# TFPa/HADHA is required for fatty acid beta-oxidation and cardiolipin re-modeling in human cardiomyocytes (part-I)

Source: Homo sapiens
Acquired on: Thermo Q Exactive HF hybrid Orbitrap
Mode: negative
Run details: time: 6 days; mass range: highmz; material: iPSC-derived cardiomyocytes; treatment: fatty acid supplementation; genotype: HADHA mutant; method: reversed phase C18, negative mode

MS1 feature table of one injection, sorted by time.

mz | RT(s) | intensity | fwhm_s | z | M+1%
1828.337 | 393 | 2.8e4 | 5 | 1 | 88
1565.238 | 394 | 3.8e4 | 6 | - | -
1678.866 | 394 | 3.3e4 | 3 | 1 | 43
1554.280 | 394 | 3.0e4 | 4 | 1 | 54
1492.217 | 394 | 3.0e4 | 3 | 1 | 55
1661.833 | 394 | 2.3e4 | 3 | 1 | 55
1818.414 | 394 | 1.5e4 | 3 | 1 | 75
1678.365 | 394 | 3.8e4 | 3 | - | -
1664.856 | 394 | 3.4e4 | 2 | 2 | 139
1685.864 | 394 | 2.6e4 | 3 | 1 | 90
1664.336 | 394 | 8.2e4 | 5 | 1 | 59
1539.263 | 394 | 6.3e4 | 4 | - | -
1712.328 | 394 | 5.2e4 | 4 | - | -
1356.881 | 394 | 4.8e4 | 5 | - | -
1319.135 | 394 | 3.9e4 | 4 | - | -
1401.113 | 394 | 3.9e4 | 3 | - | -
1513.249 | 394 | 3.8e4 | 4 | - | -
1756.347 | 394 | 3.7e4 | 5 | - | -
1820.339 | 394 | 3.5e4 | 5 | - | -
1624.348 | 394 | 3.4e4 | 4 | 1 | 133
1836.363 | 394 | 3.2e4 | 5 | - | -
1671.858 | 394 | 3.0e4 | 3 | 1 | 125
1659.845 | 394 | 2.4e4 | 3 | - | -
1842.355 | 394 | 2.2e4 | 5 | - | -
1706.853 | 394 | 2.2e4 | 3 | 2 | 220
1403.118 | 394 | 2.0e4 | 3 | 1 | 57
1677.367 | 394 | 1.9e4 | 3 | - | -
1850.367 | 394 | 1.7e4 | 5 | 1 | 93
1367.981 | 394 | 1.6e4 | 5 | 1 | 100
1653.357 | 394 | 1.6e4 | 3 | - | -
1694.347 | 394 | 1.6e4 | 3 | - | -
1775.344 | 394 | 1.5e4 | 4 | - | -
1675.360 | 394 | 3.1e4 | 4 | - | -
1702.355 | 395 | 2.5e4 | 2 | 1 | 83
1744.332 | 395 | 6.9e4 | 5 | - | -
1648.339 | 395 | 5.0e4 | 4 | - | -
1402.116 | 395 | 3.7e4 | 3 | - | -
1660.838 | 395 | 2.7e4 | 3 | - | -
1473.156 | 395 | 2.4e4 | 3 | 1 | 102
1823.362 | 395 | 2.2e4 | 5 | - | -
1658.852 | 395 | 2.2e4 | 3 | - | -
1479.987 | 395 | 2.0e4 | 9 | - | -
1788.355 | 395 | 1.8e4 | 5 | - | -
1772.346 | 395 | 1.8e4 | 6 | - | -
1694.842 | 395 | 1.6e4 | 3 | - | -
1743.337 | 395 | 8.3e4 | 5 | - | -
1620.330 | 395 | 7.0e4 | 4 | - | -
1570.264 | 395 | 6.6e4 | 5 | 1 | 36
1333.151 | 395 | 5.9e4 | 2 | 1 | 94
1713.331 | 395 | 5.2e4 | 4 | - | -
1514.252 | 395 | 3.8e4 | 4 | - | -
1594.273 | 395 | 3.7e4 | 5 | - | -
1808.345 | 395 | 3.6e4 | 4 | 1 | 106
1730.307 | 395 | 3.5e4 | 5 | 1 | 64
1771.353 | 395 | 3.0e4 | 6 | - | -
1680.344 | 395 | 2.8e4 | 4 | 1 | 117
1703.296 | 395 | 2.7e4 | 3 | - | -
1307.135 | 395 | 2.2e4 | 2 | 1 | 80
1747.318 | 395 | 2.2e4 | 4 | - | -
1527.259 | 395 | 2.2e4 | 4 | 1 | 94
1784.326 | 395 | 2.1e4 | 3 | - | -
1824.343 | 395 | 2.0e4 | 5 | - | -
1710.351 | 395 | 1.8e4 | 5 | - | -
1759.313 | 395 | 1.8e4 | 3 | 1 | 89
1693.841 | 395 | 1.6e4 | 3 | - | -
1827.321 | 395 | 1.6e4 | 3 | - | -
1598.336 | 396 | 2.7e4 | 4 | 1 | 106
1795.334 | 396 | 2.6e4 | 5 | - | -
1683.331 | 396 | 2.4e4 | 5 | - | -
1816.340 | 396 | 1.9e4 | 4 | 1 | 81
1802.316 | 396 | 2.1e4 | 4 | 1 | 97
1714.340 | 396 | 6.5e4 | 4 | 1 | 84
1745.328 | 396 | 4.6e4 | 5 | 1 | 69
1649.243 | 396 | 3.3e4 | 7 | 1 | 126
1621.334 | 396 | 2.9e4 | 3 | 1 | 47
1639.319 | 396 | 2.3e4 | 5 | - | -
1782.341 | 396 | 2.0e4 | 5 | 1 | 103
1595.279 | 396 | 1.8e4 | 5 | 1 | 39
1774.336 | 396 | 1.6e4 | 4 | - | -
1700.331 | 396 | 5.9e4 | 4 | 1 | 118
1682.336 | 396 | 2.3e4 | 4 | - | -
1608.295 | 396 | 4.2e4 | 3 | - | -
1794.330 | 396 | 2.9e4 | 5 | - | -
1796.341 | 396 | 2.3e4 | 4 | 1 | 61
1825.335 | 396 | 1.9e4 | 5 | 1 | 116
1811.312 | 396 | 1.8e4 | 3 | 1 | 80
1761.343 | 396 | 1.8e4 | 3 | 1 | 100
1748.328 | 396 | 1.8e4 | 4 | - | -
1758.327 | 396 | 1.7e4 | 5 | - | -
1691.317 | 396 | 1.9e4 | 2 | - | -
1704.289 | 396 | 1.8e4 | 4 | - | -
1626.222 | 397 | 2.4e4 | 4 | - | -
1674.331 | 397 | 1.9e4 | 1 | - | -
1628.225 | 397 | 1.7e4 | 4 | - | -
1652.235 | 397 | 1.7e4 | 9 | - | -
1575.205 | 397 | 1.6e4 | 5 | 1 | 76
1556.288 | 397 | 1.5e4 | 3 | 1 | 87
1692.288 | 397 | 1.8e4 | 2 | 1 | 104
1600.200 | 397 | 1.5e4 | 3 | - | -
1595.278 | 402 | 1.8e4 | 4 | - | -
1546.178 | 407 | 1.7e4 | 4 | 1 | 99
1576.167 | 407 | 1.1e5 | 3 | 1 | 100
1678.288 | 407 | 2.0e4 | 3 | - | -
1634.127 | 407 | 1.7e4 | 4 | 1 | 117
1606.259 | 407 | 1.7e4 | 2 | 1 | 104
1598.291 | 408 | 1.7e4 | 3 | 1 | 33
1595.282 | 408 | 1.1e5 | 3 | 1 | 89
1587.181 | 408 | 1.0e5 | 4 | - | -
1593.271 | 408 | 8.7e4 | 4 | 1 | 58
1666.175 | 408 | 6.7e4 | 4 | - | -
1580.199 | 408 | 5.8e4 | 4 | 1 | 93
1423.910 | 408 | 5.1e4 | 4 | 1 | 84
1645.137 | 408 | 4.5e4 | 4 | 1 | 53
1660.158 | 408 | 3.3e4 | 4 | 1 | 113
1677.279 | 408 | 2.5e4 | 4 | - | -
1652.149 | 408 | 2.1e4 | 4 | 1 | 92
1608.279 | 408 | 1.9e4 | 5 | - | -
1682.132 | 408 | 1.9e4 | 4 | 1 | 81
1676.262 | 408 | 1.5e4 | 4 | - | -
1363.884 | 408 | 1.1e5 | 4 | 1 | 76
1602.181 | 408 | 4.2e4 | 4 | 1 | 97
1427.130 | 408 | 2.4e4 | 4 | 1 | 107
1625.162 | 408 | 2.1e4 | 4 | - | -
1582.255 | 408 | 1.9e4 | 2 | 1 | 129
1668.166 | 408 | 5.6e4 | 4 | 1 | 133
1672.269 | 408 | 3.7e4 | 4 | - | -
1569.273 | 408 | 3.4e4 | 4 | - | -
1409.890 | 408 | 2.5e4 | 4 | 1 | 79
1742.163 | 408 | 1.6e4 | 4 | 1 | 105
1588.190 | 409 | 4.5e4 | 4 | 1 | 61
1290.882 | 409 | 1.7e4 | 4 | 1 | 44
1642.131 | 409 | 7.0e4 | 4 | 1 | 101
1667.178 | 409 | 6.4e4 | 4 | - | -
1670.155 | 409 | 5.8e4 | 4 | 1 | 54
1673.276 | 409 | 4.2e4 | 4 | 1 | 60
1570.271 | 409 | 3.0e4 | 4 | 1 | 59
1425.913 | 409 | 2.1e4 | 4 | - | -
1706.164 | 409 | 2.0e4 | 4 | 1 | 112
1366.894 | 409 | 1.8e4 | 4 | - | -
1289.878 | 409 | 2.5e4 | 4 | - | -
1650.235 | 409 | 2.0e4 | 3 | 1 | 77
1646.257 | 410 | 2.3e4 | 3 | 1 | 101
1610.184 | 410 | 2.0e4 | 4 | 1 | 94
1653.169 | 410 | 1.5e4 | 2 | - | -
1374.166 | 410 | 1.1e5 | 3 | 1 | 88
1377.850 | 410 | 6.2e4 | 4 | - | -
1400.179 | 410 | 2.6e4 | 3 | 1 | 108
1604.190 | 410 | 2.6e4 | 5 | 1 | 66
1624.157 | 410 | 2.1e4 | 4 | - | -
1218.137 | 410 | 2.0e4 | 3 | 1 | 94
1626.172 | 410 | 2.0e4 | 5 | 1 | 61
1649.248 | 410 | 1.9e4 | 4 | - | -
1675.270 | 410 | 1.9e4 | 4 | - | -
1453.874 | 410 | 1.8e4 | 4 | 1 | 38
1497.855 | 410 | 1.6e4 | 3 | - | -
1465.879 | 410 | 1.2e5 | 4 | 1 | 85
1405.857 | 410 | 7.6e4 | 4 | 1 | 78
1479.897 | 410 | 7.0e4 | 4 | 1 | 75
1455.853 | 410 | 5.4e4 | 4 | 1 | 90
1441.844 | 410 | 2.7e4 | 3 | - | -
1482.872 | 410 | 2.3e4 | 4 | 1 | 73
1378.852 | 410 | 1.7e4 | 3 | 1 | 36
1648.261 | 410 | 1.6e4 | 4 | - | -
1217.136 | 410 | 1.5e4 | 3 | - | -
1451.863 | 411 | 4.4e4 | 4 | 1 | 79
1395.828 | 411 | 3.8e4 | 4 | 1 | 81
1360.854 | 411 | 3.1e4 | 4 | - | -
1487.863 | 411 | 2.3e4 | 3 | 1 | 86
1502.884 | 411 | 2.2e4 | 4 | - | -
1442.847 | 411 | 2.0e4 | 4 | - | -
1459.837 | 411 | 1.8e4 | 4 | - | -
1422.866 | 411 | 2.3e4 | 4 | - | -
1359.850 | 412 | 4.5e4 | 4 | - | -
1457.853 | 412 | 3.7e4 | 4 | 1 | 79
1501.881 | 412 | 3.0e4 | 3 | - | -
1431.804 | 412 | 1.9e4 | 4 | 1 | 85
1276.817 | 422 | 3.8e4 | 4 | 1 | 76
1262.800 | 422 | 2.4e4 | 4 | 1 | 74
1268.301 | 422 | 3.5e4 | 4 | - | -
1216.794 | 422 | 2.2e4 | 4 | 1 | 79
1265.303 | 423 | 7.2e4 | 4 | 1 | 96
1264.302 | 423 | 5.6e4 | 4 | - | -
1248.313 | 423 | 5.2e4 | 3 | 1 | 99
1237.283 | 423 | 4.5e4 | 3 | 1 | 120
1247.312 | 423 | 4.1e4 | 3 | - | -
1269.299 | 423 | 1.8e4 | 3 | - | -
1220.153 | 424 | 7.3e4 | 3 | 1 | 88
1223.156 | 424 | 3.2e4 | 3 | - | -
1349.184 | 425 | 6.9e4 | 3 | 1 | 89
1222.155 | 425 | 5.2e4 | 3 | - | -
1514.193 | 426 | 3.3e4 | 3 | 1 | 91
1536.174 | 426 | 3.1e4 | 3 | 1 | 105
1571.286 | 432 | 1.9e4 | 3 | - | -
1714.401 | 433 | 2.0e4 | 3 | 1 | 100
1572.289 | 433 | 1.9e4 | 3 | 1 | 123
1597.301 | 433 | 6.2e4 | 3 | 1 | 101
1751.344 | 433 | 1.9e4 | 4 | - | -
1655.268 | 433 | 1.6e4 | 4 | - | -
1268.153 | 434 | 2.1e4 | 3 | - | -
1776.367 | 434 | 1.6e4 | 4 | 1 | 64
1266.146 | 434 | 5.9e4 | 3 | - | -
1667.364 | 434 | 4.3e4 | 4 | - | -
1677.394 | 434 | 3.2e4 | 3 | - | -
1348.150 | 434 | 2.0e4 | 4 | 1 | 76
1824.373 | 434 | 2.0e4 | 3 | - | -
1750.345 | 434 | 2.9e4 | 4 | - | -
1841.383 | 434 | 1.7e4 | 4 | - | -
1756.390 | 435 | 8.3e4 | 3 | 1 | 106
1664.357 | 435 | 7.8e4 | 4 | 1 | 98
1770.411 | 435 | 5.5e4 | 3 | 1 | 103
1267.150 | 435 | 4.7e4 | 3 | - | -
1838.398 | 435 | 3.0e4 | 3 | 1 | 99
1746.367 | 435 | 2.6e4 | 4 | 1 | 116
1742.375 | 435 | 2.3e4 | 3 | 1 | 110
1825.377 | 435 | 2.1e4 | 4 | 1 | 57
1710.388 | 435 | 2.1e4 | 4 | 1 | 110
1668.366 | 435 | 1.9e4 | 4 | 1 | 34
1543.296 | 435 | 1.8e4 | 4 | 1 | 104
1854.390 | 435 | 1.6e4 | 4 | 1 | 117
1831.348 | 435 | 1.6e4 | 4 | 1 | 111
1628.379 | 435 | 1.6e4 | 3 | 1 | 105
1365.899 | 448 | 1.7e4 | 5 | 1 | 83
1354.259 | 448 | 2.3e4 | 3 | - | -
1330.214 | 448 | 9.4e4 | 4 | 1 | 103
1294.238 | 448 | 5.4e4 | 3 | 1 | 99
1355.262 | 449 | 2.2e4 | 3 | 1 | 55
1304.199 | 449 | 4.7e4 | 3 | 1 | 91
1268.223 | 449 | 3.0e4 | 3 | 1 | 78
1306.202 | 450 | 3.4e4 | 3 | 1 | 58
1322.331 | 450 | 5.3e4 | 3 | 1 | 109
1317.299 | 450 | 1.5e4 | 4 | - | -
1339.321 | 450 | 8.4e4 | 4 | 1 | 109
1314.301 | 450 | 5.5e4 | 3 | - | -
1342.320 | 450 | 4.5e4 | 3 | 1 | 57
1311.302 | 450 | 4.3e4 | 4 | 1 | 122
1321.331 | 450 | 4.0e4 | 3 | - | -
1313.301 | 451 | 6.9e4 | 3 | - | -
1338.321 | 451 | 6.4e4 | 3 | - | -
1341.321 | 451 | 6.2e4 | 3 | - | -
1315.301 | 451 | 4.5e4 | 3 | 1 | 59
1389.887 | 456 | 2.1e4 | 5 | 1 | 88
1367.906 | 456 | 5.7e4 | 5 | 1 | 86
1417.914 | 461 | 1.8e4 | 8 | - | -
1394.924 | 461 | 6.0e4 | 8 | - | -
1416.907 | 461 | 2.4e4 | 9 | - | -
1393.921 | 461 | 7.5e4 | 9 | - | -
1415.903 | 461 | 2.8e4 | 8 | - | -
1395.928 | 461 | 2.8e4 | 9 | - | -
1470.954 | 467 | 7.3e4 | 7 | 1 | 50
1491.934 | 467 | 2.9e4 | 6 | 1 | 97
1469.947 | 469 | 1.0e5 | 8 | - | -
1549.943 | 471 | 2.2e4 | 4 | 1 | 99
1449.967 | 471 | 2.0e4 | 5 | - | -
1407.939 | 474 | 1.9e4 | 5 | - | -
1344.908 | 474 | 1.9e4 | 6 | 1 | 56
1408.943 | 474 | 1.5e4 | 6 | 1 | 51
1343.905 | 474 | 2.4e4 | 6 | - | -
1395.350 | 475 | 2.5e4 | 3 | 1 | 135
1387.320 | 475 | 9.0e4 | 3 | 1 | 83
1412.341 | 475 | 7.7e4 | 3 | 1 | 121
1385.321 | 475 | 4.9e4 | 3 | 1 | 130
1391.902 | 478 | 1.1e5 | 5 | 1 | 86
1433.956 | 478 | 3.0e4 | 5 | - | -
1449.861 | 478 | 1.5e4 | 5 | 1 | 76
1517.948 | 479 | 3.5e4 | 10 | 1 | 95
1434.960 | 479 | 2.5e4 | 5 | - | -
1455.936 | 479 | 1.5e4 | 4 | - | -
1525.890 | 480 | 3.8e4 | 3 | 1 | 88
1583.928 | 480 | 1.8e4 | 2 | - | -
1607.898 | 480 | 1.6e4 | 3 | - | -
1261.327 | 480 | 1.9e4 | 3 | 1 | 111
1557.876 | 481 | 4.0e4 | 3 | - | -
1544.959 | 481 | 2.4e4 | 4 | - | -
1401.944 | 481 | 1.7e4 | 3 | - | -
1521.884 | 481 | 2.5e4 | 2 | - | -
1581.928 | 481 | 6.3e4 | 4 | 1 | 95
1575.911 | 481 | 4.3e4 | 2 | - | -
1561.861 | 481 | 3.4e4 | 2 | 1 | 54
1543.957 | 481 | 3.0e4 | 5 | - | -
1533.834 | 481 | 2.5e4 | 3 | 1 | 89
1395.731 | 481 | 2.4e4 | 4 | 1 | 92
1433.883 | 481 | 1.9e4 | 3 | 1 | 89
1518.855 | 481 | 1.9e4 | 5 | - | -
1489.916 | 481 | 1.6e4 | 4 | - | -
1439.898 | 482 | 7.9e4 | 4 | - | -
1480.907 | 482 | 5.6e4 | 4 | 1 | 80
1486.908 | 482 | 4.7e4 | 5 | 1 | 54
1567.906 | 482 | 3.9e4 | 4 | 1 | 84
1558.879 | 482 | 3.6e4 | 3 | - | -
1527.895 | 482 | 2.6e4 | 4 | - | -
1497.865 | 482 | 2.4e4 | 3 | - | -
1598.896 | 482 | 1.9e4 | 1 | 1 | 79
1649.908 | 482 | 1.9e4 | 4 | 1 | 86
1515.893 | 482 | 2.1e4 | 2 | 1 | 70
1397.100 | 482 | 1.8e4 | 3 | - | -
1396.138 | 482 | 2.4e4 | 3 | 1 | 92
1663.922 | 482 | 1.9e4 | 3 | 1 | 66
1523.984 | 482 | 1.5e4 | 3 | - | -
1636.890 | 483 | 2.3e4 | 4 | 1 | 96
1279.998 | 483 | 1.8e4 | 6 | - | -
1631.917 | 483 | 1.7e4 | 2 | - | -
1660.914 | 483 | 1.7e4 | 3 | - | -
1683.941 | 483 | 1.6e4 | 1 | - | -
1553.909 | 483 | 6.5e4 | 4 | - | -
1633.906 | 483 | 3.7e4 | 2 | 1 | 80
1606.876 | 483 | 3.2e4 | 1 | - | -
1564.878 | 483 | 2.2e4 | 3 | - | -
1617.917 | 483 | 2.1e4 | 1 | - | -
1639.890 | 483 | 2.0e4 | 4 | - | -
1536.928 | 483 | 1.9e4 | 4 | - | -
1655.900 | 483 | 1.9e4 | 4 | - | -
1590.888 | 483 | 1.9e4 | 3 | - | -
1532.918 | 483 | 1.5e4 | 2 | - | -
1222.913 | 483 | 1.5e4 | 2 | - | -
1665.892 | 483 | 3.0e4 | 3 | - | -
1662.908 | 483 | 2.4e4 | 4 | - | -
1546.876 | 483 | 2.0e4 | 2 | - | -
1591.916 | 484 | 2.6e4 | 1 | - | -
1614.894 | 484 | 2.4e4 | 2 | 1 | 110
1691.888 | 484 | 2.2e4 | 2 | 1 | 113
1668.878 | 484 | 2.0e4 | 2 | - | -
1578.930 | 484 | 9.6e4 | 4 | 1 | 88
1587.891 | 484 | 8.4e4 | 4 | - | -
1515.929 | 484 | 5.3e4 | 4 | - | -
1652.945 | 484 | 3.2e4 | 2 | - | -
1596.937 | 484 | 3.2e4 | 3 | 1 | 137
1489.791 | 484 | 2.8e4 | 1 | - | -
1705.910 | 484 | 1.7e4 | 3 | - | -
1583.891 | 484 | 1.1e5 | 4 | - | -
1513.926 | 484 | 1.1e5 | 4 | - | -
1508.932 | 484 | 9.8e4 | 4 | - | -
1569.953 | 484 | 9.0e4 | 4 | - | -
1551.905 | 484 | 8.8e4 | 4 | 1 | 87
1586.864 | 484 | 7.9e4 | 2 | - | -
1542.909 | 484 | 7.5e4 | 3 | - | -
1604.932 | 484 | 6.0e4 | 3 | - | -
1483.921 | 484 | 5.7e4 | 4 | 1 | 83
1524.882 | 484 | 5.3e4 | 4 | - | -
1550.929 | 484 | 5.1e4 | 3 | - | -
1498.886 | 484 | 4.5e4 | 3 | - | -
1543.862 | 484 | 4.3e4 | 4 | 1 | 146
1561.936 | 484 | 4.2e4 | 4 | 1 | 86
1661.913 | 484 | 3.5e4 | 3 | - | -
1690.940 | 484 | 3.1e4 | 3 | - | -
1563.861 | 484 | 3.0e4 | 4 | - | -
1429.963 | 484 | 1.6e4 | 2 | - | -
1537.890 | 484 | 5.7e4 | 3 | 1 | 87
1675.924 | 484 | 4.9e4 | 3 | - | -
1624.905 | 484 | 4.8e4 | 3 | 1 | 89
1557.937 | 484 | 4.6e4 | 3 | - | -
1540.891 | 484 | 4.2e4 | 3 | - | -
1572.899 | 484 | 3.2e4 | 2 | 1 | 103
1711.906 | 484 | 1.6e4 | 4 | - | -
1421.626 | 485 | 4.2e4 | 3 | - | -
1534.910 | 485 | 3.9e4 | 1 | 1 | 82
1669.906 | 485 | 3.1e4 | 2 | 1 | 126
1575.951 | 485 | 1.1e5 | 4 | 1 | 110
1541.904 | 485 | 8.7e4 | 4 | - | -
1422.216 | 485 | 8.6e4 | 4 | - | -
1584.895 | 485 | 8.0e4 | 4 | - | -
1440.919 | 485 | 7.6e4 | 3 | 2 | 147
1588.900 | 485 | 6.4e4 | 4 | - | -
1611.913 | 485 | 5.5e4 | 3 | - | -
1623.905 | 485 | 4.9e4 | 4 | - | -
1559.858 | 485 | 4.9e4 | 6 | 1 | 104
1539.895 | 485 | 4.8e4 | 3 | - | -
1406.922 | 485 | 4.6e4 | 3 | 1 | 71
1466.431 | 485 | 4.2e4 | 3 | - | -
1514.929 | 485 | 4.0e4 | 3 | - | -
1606.894 | 485 | 3.7e4 | 2 | - | -
1359.575 | 485 | 3.7e4 | 3 | - | -
1472.751 | 485 | 3.2e4 | 3 | - | -
1496.874 | 485 | 2.5e4 | 3 | - | -
1502.996 | 485 | 2.2e4 | 3 | - | -
1643.939 | 485 | 1.6e4 | 3 | - | -
1570.956 | 485 | 1.0e5 | 4 | - | -
1421.682 | 485 | 9.0e4 | 3 | - | -
1424.123 | 485 | 7.6e4 | 3 | - | -
1586.878 | 485 | 6.9e4 | 1 | - | -
1545.869 | 485 | 5.4e4 | 2 | - | -
1580.907 | 485 | 5.2e4 | 1 | - | -
1516.930 | 485 | 4.7e4 | 4 | - | -
1620.895 | 485 | 4.3e4 | 1 | - | -
1629.912 | 485 | 4.2e4 | 4 | - | -
1444.722 | 485 | 4.2e4 | 2 | - | -
1436.840 | 485 | 4.1e4 | 1 | - | -
1605.922 | 485 | 3.9e4 | 2 | - | -
1490.834 | 485 | 3.4e4 | 2 | - | -
1451.410 | 485 | 2.0e4 | 3 | - | -
1676.925 | 485 | 4.5e4 | 3 | 1 | 84
1589.901 | 486 | 4.4e4 | 4 | - | -
1689.937 | 486 | 4.0e4 | 2 | - | -
1691.910 | 486 | 3.4e4 | 1 | - | -
1558.941 | 486 | 3.3e4 | 2 | - | -
1693.900 | 486 | 2.8e4 | 2 | - | -
1667.892 | 486 | 2.8e4 | 2 | - | -
1609.946 | 486 | 1.1e5 | 3 | - | -
1585.888 | 486 | 9.0e4 | 5 | - | -
1610.915 | 486 | 7.8e4 | 4 | 1 | 84
1509.931 | 486 | 6.6e4 | 1 | 1 | 45
